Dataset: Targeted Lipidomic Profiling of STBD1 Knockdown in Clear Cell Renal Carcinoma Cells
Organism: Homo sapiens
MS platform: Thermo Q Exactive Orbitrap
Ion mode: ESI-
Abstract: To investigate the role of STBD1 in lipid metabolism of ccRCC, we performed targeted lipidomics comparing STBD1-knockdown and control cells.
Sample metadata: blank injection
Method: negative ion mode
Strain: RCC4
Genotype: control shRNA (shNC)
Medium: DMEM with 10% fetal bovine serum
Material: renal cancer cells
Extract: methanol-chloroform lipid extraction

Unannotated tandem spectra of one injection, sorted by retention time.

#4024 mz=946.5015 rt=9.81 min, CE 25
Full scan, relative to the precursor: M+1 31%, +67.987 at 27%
ms2 <- data.frame(mz = c(112.9843, 268.9602, 281.2489, 553.4733, 742.5381, 810.5216, 892.1518),
  intensity = c(39, 5, 100, 6, 57, 11, 6))

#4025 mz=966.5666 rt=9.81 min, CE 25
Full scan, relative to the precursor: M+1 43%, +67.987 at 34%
ms2 <- data.frame(mz = c(112.9844, 113.8499, 165.8628, 180.9725, 544.8161, 791.1671),
  intensity = c(100, 6, 5, 8, 6, 6))

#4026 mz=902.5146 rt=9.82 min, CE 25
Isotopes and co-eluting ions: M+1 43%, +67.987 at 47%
ms2 <- data.frame(mz = c(81.0287, 112.9842, 138.9756, 140.0099, 147.9536, 230.0532, 259.2434, 283.2650, 303.2331, 480.3122, 525.3470, 713.5481, 766.5391, 780.5867, 834.5206, 849.7052),
  intensity = c(4, 6, 4, 5, 4, 6, 6, 33, 100, 9, 4, 4, 60, 4, 6, 5))

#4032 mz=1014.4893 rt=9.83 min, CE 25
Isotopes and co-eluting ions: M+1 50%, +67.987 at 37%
ms2 <- data.frame(mz = c(112.9845, 142.8513, 220.7593, 281.2489, 360.2853, 373.6876, 479.0148, 483.5195, 550.7690, 558.4789, 653.8375, 742.5396, 810.5223, 972.3973),
  intensity = c(78, 10, 11, 100, 11, 13, 12, 11, 13, 13, 12, 48, 16, 17))

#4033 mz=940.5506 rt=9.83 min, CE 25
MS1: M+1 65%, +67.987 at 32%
ms2 <- data.frame(mz = c(112.9845, 166.1315, 174.9558, 180.9723, 233.8048, 381.6545, 411.2023, 446.3528, 562.2455, 872.4984, 873.5217),
  intensity = c(100, 8, 17, 6, 6, 6, 7, 6, 8, 34, 7))

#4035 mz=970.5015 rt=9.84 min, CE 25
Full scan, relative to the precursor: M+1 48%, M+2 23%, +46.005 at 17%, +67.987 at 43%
ms2 <- data.frame(mz = c(75.9241, 112.9841, 158.8530, 283.2650, 303.2332, 515.4097, 766.5331, 866.8875),
  intensity = c(9, 39, 11, 47, 100, 12, 61, 12))

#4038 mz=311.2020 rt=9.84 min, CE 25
ms2 <- data.frame(mz = c(149.0964, 174.9553, 222.8111, 267.2333, 278.0092, 300.2654, 311.1996),
  intensity = c(15, 30, 8, 10, 7, 7, 100))

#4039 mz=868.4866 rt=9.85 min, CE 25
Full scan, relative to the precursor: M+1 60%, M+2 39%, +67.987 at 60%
ms2 <- data.frame(mz = c(102.9549, 281.2487, 350.0781, 427.1639, 447.5267, 449.0990, 576.0569, 576.1418, 742.5419, 746.7742, 800.4924),
  intensity = c(31, 100, 8, 9, 9, 9, 15, 26, 19, 10, 46))

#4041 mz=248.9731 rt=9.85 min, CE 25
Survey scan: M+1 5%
ms2 <- data.frame(mz = c(112.9841, 248.9731),
  intensity = c(1, 100))

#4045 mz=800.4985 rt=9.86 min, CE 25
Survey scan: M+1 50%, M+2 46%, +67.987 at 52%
ms2 <- data.frame(mz = c(281.2486, 281.2798, 742.5370, 800.4962),
  intensity = c(100, 3, 17, 21))

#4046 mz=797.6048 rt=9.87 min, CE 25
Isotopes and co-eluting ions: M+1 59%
ms2 <- data.frame(mz = c(241.2171, 288.2927, 407.7600, 724.1256, 737.5788),
  intensity = c(31, 100, 5, 5, 30))

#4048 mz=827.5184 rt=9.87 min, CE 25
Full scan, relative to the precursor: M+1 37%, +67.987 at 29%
ms2 <- data.frame(mz = c(78.0836, 130.8469, 204.9443, 281.2484, 282.2531, 453.1176, 742.5392, 743.5527, 827.5201),
  intensity = c(7, 7, 6, 100, 11, 8, 18, 9, 32))

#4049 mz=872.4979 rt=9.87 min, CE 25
ms2 <- data.frame(mz = c(76.0306, 112.9842, 141.0132, 209.8801, 216.7587, 257.1369, 281.2467, 298.0008, 411.2052, 562.2464, 872.5002),
  intensity = c(4, 100, 4, 4, 6, 4, 20, 7, 11, 16, 28))

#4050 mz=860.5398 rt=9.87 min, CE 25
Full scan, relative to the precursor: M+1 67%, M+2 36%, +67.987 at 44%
ms2 <- data.frame(mz = c(77.9412, 94.0740, 283.2642, 303.2318, 329.2483, 480.3105, 551.5044, 575.9686, 792.5557),
  intensity = c(7, 7, 36, 13, 100, 10, 7, 8, 39))

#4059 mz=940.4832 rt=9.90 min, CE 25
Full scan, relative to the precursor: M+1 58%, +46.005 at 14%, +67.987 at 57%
ms2 <- data.frame(mz = c(98.0478, 112.9844, 174.9550, 220.2745, 260.1933, 281.2494, 562.2489, 872.5032),
  intensity = c(7, 100, 29, 8, 7, 17, 24, 48))

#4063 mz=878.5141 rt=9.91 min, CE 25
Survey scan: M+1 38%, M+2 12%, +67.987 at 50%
ms2 <- data.frame(mz = c(112.9841, 281.2486, 478.2934, 742.5395, 810.5251),
  intensity = c(5, 100, 5, 33, 7))

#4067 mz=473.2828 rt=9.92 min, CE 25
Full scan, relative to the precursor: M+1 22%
ms2 <- data.frame(mz = c(163.8111, 199.2317, 224.0073, 288.9551, 321.9579, 473.2824),
  intensity = c(5, 4, 5, 5, 5, 100))

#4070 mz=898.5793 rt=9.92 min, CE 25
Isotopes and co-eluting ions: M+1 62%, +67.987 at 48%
ms2 <- data.frame(mz = c(112.9844, 492.1518),
  intensity = c(100, 3))

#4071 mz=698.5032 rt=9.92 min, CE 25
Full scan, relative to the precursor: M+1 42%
ms2 <- data.frame(mz = c(100.9318, 115.9195, 158.9747, 163.8059, 279.2343, 538.9543, 630.2692),
  intensity = c(30, 100, 84, 7, 14, 8, 8))

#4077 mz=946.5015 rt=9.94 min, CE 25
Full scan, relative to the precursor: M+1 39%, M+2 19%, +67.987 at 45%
ms2 <- data.frame(mz = c(112.9845, 113.9412, 198.1079, 281.2488, 742.5414, 810.5253, 926.0444),
  intensity = c(38, 5, 5, 100, 55, 18, 5))

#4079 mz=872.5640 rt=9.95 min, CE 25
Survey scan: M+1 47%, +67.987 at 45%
ms2 <- data.frame(mz = c(97.4752, 97.4807, 110.2614, 112.9844, 130.3676, 131.2931, 162.2189, 281.2491, 286.5534, 332.4438),
  intensity = c(5, 6, 4, 100, 4, 4, 4, 11, 4, 5))

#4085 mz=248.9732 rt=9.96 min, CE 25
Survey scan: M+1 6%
ms2 <- data.frame(mz = c(112.9843, 248.9731),
  intensity = c(1, 100))

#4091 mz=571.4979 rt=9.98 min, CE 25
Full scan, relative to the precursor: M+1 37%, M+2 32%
ms2 <- data.frame(mz = c(89.4784, 94.3892, 97.3927, 433.6700),
  intensity = c(100, 97, 95, 100))

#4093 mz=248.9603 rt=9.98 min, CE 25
ms2 <- data.frame(mz = c(112.9844),
  intensity = c(100))

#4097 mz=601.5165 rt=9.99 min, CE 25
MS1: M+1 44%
ms2 <- data.frame(mz = c(81.5744, 96.9021, 97.4774, 98.5438, 104.2921, 109.7981, 220.3339, 249.3585, 271.7974, 274.6379, 356.5036, 450.3239),
  intensity = c(15, 17, 100, 19, 17, 19, 19, 17, 19, 21, 19, 21))

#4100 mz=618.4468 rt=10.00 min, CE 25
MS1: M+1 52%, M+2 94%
ms2 <- data.frame(mz = c(78.9174, 121.0838, 190.9030, 201.0757),
  intensity = c(100, 7, 7, 7))

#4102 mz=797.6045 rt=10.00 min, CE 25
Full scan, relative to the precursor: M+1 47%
ms2 <- data.frame(mz = c(82.9272, 168.0426, 172.9066, 200.8121, 241.2168, 285.0823, 288.2926, 466.2934, 541.4247, 724.5182, 737.5842),
  intensity = c(4, 6, 4, 4, 30, 4, 100, 7, 5, 5, 37))

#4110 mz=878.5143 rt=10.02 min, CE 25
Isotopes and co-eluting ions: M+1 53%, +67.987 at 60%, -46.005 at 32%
ms2 <- data.frame(mz = c(112.9847, 147.0395, 279.2330, 281.2185, 281.2485, 283.2648, 351.6696, 457.7725, 516.2618, 670.0386, 742.5390, 810.5214),
  intensity = c(8, 6, 79, 11, 95, 30, 7, 7, 7, 8, 100, 32))

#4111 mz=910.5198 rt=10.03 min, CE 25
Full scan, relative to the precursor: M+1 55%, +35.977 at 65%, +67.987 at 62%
ms2 <- data.frame(mz = c(86.0620, 112.9843, 134.1782, 140.0116, 177.1629, 229.1970, 247.2842, 283.2431, 327.2332, 464.3121, 518.0170, 774.5440, 799.4351),
  intensity = c(6, 11, 5, 8, 5, 7, 5, 44, 97, 25, 6, 100, 6))

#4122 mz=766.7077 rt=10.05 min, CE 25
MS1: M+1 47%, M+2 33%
ms2 <- data.frame(mz = c(82.9153, 244.8868, 252.0772, 255.2334, 283.2639, 303.2332, 343.0042, 375.0338, 527.2396),
  intensity = c(6, 6, 6, 7, 41, 100, 6, 6, 7))

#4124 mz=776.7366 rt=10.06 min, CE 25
ms2 <- data.frame(mz = c(83.1124, 100.9100, 140.0108, 147.0282, 229.1970, 253.2164, 267.2328, 281.2477, 283.2433, 284.2473, 285.2499, 327.2336, 328.2365, 329.2395, 331.2644, 336.2104, 448.3093, 465.3151, 466.3217, 677.7014, 689.7126, 716.5579, 762.5185),
  intensity = c(10, 8, 13, 8, 12, 12, 13, 14, 37, 42, 23, 71, 100, 61, 23, 8, 15, 36, 27, 16, 21, 9, 9))

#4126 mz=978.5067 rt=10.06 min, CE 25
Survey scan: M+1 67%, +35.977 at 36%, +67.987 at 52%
ms2 <- data.frame(mz = c(112.9839, 134.9897, 283.2427, 308.2400, 327.2332, 381.2102, 388.8445, 430.9485, 440.1042, 464.3136, 551.5518, 568.2101, 774.5473),
  intensity = c(36, 12, 35, 12, 90, 10, 12, 11, 12, 18, 12, 12, 100))

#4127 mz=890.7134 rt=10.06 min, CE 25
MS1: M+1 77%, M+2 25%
ms2 <- data.frame(mz = c(92.9260, 100.9318, 104.9522, 115.9195, 158.9747, 199.9615, 235.0823, 261.7126, 296.1604, 342.2870, 576.0315, 576.1246, 679.4667),
  intensity = c(9, 23, 8, 100, 78, 6, 6, 7, 8, 8, 10, 17, 7))

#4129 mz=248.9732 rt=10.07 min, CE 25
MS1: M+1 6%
ms2 <- data.frame(mz = c(112.9843, 248.9731),
  intensity = c(1, 100))

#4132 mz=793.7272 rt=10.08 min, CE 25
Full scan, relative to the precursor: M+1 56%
ms2 <- data.frame(mz = c(82.9944, 85.9678, 241.2184, 255.2320, 305.2477, 306.2512, 343.4044),
  intensity = c(30, 31, 49, 69, 100, 96, 36))

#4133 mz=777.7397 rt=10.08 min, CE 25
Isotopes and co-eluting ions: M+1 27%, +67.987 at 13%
ms2 <- data.frame(mz = c(150.1142, 308.2707, 328.2372, 410.2746, 444.2905, 513.2583, 712.4249),
  intensity = c(60, 73, 100, 62, 71, 66, 73))

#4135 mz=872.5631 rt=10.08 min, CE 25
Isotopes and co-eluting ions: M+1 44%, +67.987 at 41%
ms2 <- data.frame(mz = c(79.0259, 96.9585, 112.9843, 389.3803, 420.9467),
  intensity = c(7, 11, 100, 8, 8))

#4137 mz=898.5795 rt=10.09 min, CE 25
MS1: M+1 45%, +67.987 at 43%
ms2 <- data.frame(mz = c(105.8645, 112.9843, 154.0030, 563.0842),
  intensity = c(7, 100, 6, 8))

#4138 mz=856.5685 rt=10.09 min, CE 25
ms2 <- data.frame(mz = c(112.9844, 121.8983, 224.0678, 279.2325, 281.2476, 283.2647, 305.2489, 307.2625, 508.3431, 551.7327, 576.0627, 796.5863),
  intensity = c(43, 4, 3, 7, 12, 36, 100, 10, 4, 3, 9, 41))

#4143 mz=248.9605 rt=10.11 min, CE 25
ms2 <- data.frame(mz = c(112.9843),
  intensity = c(100))

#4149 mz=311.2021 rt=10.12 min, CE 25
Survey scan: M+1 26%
ms2 <- data.frame(mz = c(94.4475, 97.4787, 149.0962, 174.9553, 311.1992),
  intensity = c(7, 11, 15, 58, 100))

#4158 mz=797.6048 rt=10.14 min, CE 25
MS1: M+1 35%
ms2 <- data.frame(mz = c(116.8752, 207.1072, 230.1077, 241.2177, 288.2930, 416.8534, 466.2931, 737.5823),
  intensity = c(6, 7, 7, 36, 100, 7, 13, 42))

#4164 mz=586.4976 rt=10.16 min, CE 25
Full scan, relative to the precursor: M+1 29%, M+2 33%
ms2 <- data.frame(mz = c(85.9556, 97.4788, 109.4343, 221.2552),
  intensity = c(63, 100, 63, 97))

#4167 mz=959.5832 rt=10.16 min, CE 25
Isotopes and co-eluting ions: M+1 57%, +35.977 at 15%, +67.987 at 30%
ms2 <- data.frame(mz = c(102.8955, 102.9552, 161.8000, 223.0004, 241.0126, 243.9080, 283.2639, 307.8950, 309.2802, 336.3126, 891.5975),
  intensity = c(10, 20, 8, 11, 27, 11, 19, 11, 12, 12, 100))

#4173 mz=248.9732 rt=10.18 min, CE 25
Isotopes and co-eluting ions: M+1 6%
ms2 <- data.frame(mz = c(112.9844, 248.9731),
  intensity = c(1, 100))

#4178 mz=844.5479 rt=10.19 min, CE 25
ms2 <- data.frame(mz = c(112.9840, 168.0428, 267.2326, 281.2487, 283.2424, 295.2643, 309.2812, 327.2340, 357.2804, 436.2825, 457.5149, 520.3412, 776.5631, 784.5839),
  intensity = c(7, 5, 11, 100, 6, 39, 5, 17, 86, 9, 4, 4, 44, 40))

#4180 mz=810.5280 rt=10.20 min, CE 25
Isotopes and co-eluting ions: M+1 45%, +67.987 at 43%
ms2 <- data.frame(mz = c(78.9166, 170.1331, 180.8627, 242.2719, 279.2324, 281.2489, 283.2638, 310.2563, 338.9285, 342.2652, 419.2550, 430.7218, 742.5383, 810.5164),
  intensity = c(8, 7, 8, 7, 41, 100, 21, 8, 7, 8, 9, 8, 33, 17))

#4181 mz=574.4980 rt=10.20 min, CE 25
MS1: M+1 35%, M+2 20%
ms2 <- data.frame(mz = c(97.4799, 181.4738, 205.3106, 310.7532),
  intensity = c(100, 17, 22, 18))

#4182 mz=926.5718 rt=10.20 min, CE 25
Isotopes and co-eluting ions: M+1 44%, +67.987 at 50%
ms2 <- data.frame(mz = c(98.9647, 105.9576, 112.9844, 180.9724, 211.1362, 308.1451, 576.0765, 576.1553, 616.4434, 624.9313, 752.5687, 917.8512),
  intensity = c(4, 4, 100, 5, 4, 4, 7, 7, 4, 4, 3, 5))

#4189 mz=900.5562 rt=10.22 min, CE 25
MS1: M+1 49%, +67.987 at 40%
ms2 <- data.frame(mz = c(93.8694, 112.9843, 117.0009, 230.1689, 458.3688, 821.1041),
  intensity = c(4, 100, 4, 5, 5, 5))

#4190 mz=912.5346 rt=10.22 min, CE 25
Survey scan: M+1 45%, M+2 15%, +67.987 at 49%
ms2 <- data.frame(mz = c(112.9844, 224.8182, 257.3044, 283.2429, 327.2329, 338.0019, 357.2805, 582.2209, 669.7745, 776.5645, 879.2075),
  intensity = c(83, 12, 10, 13, 39, 11, 56, 12, 11, 100, 11))
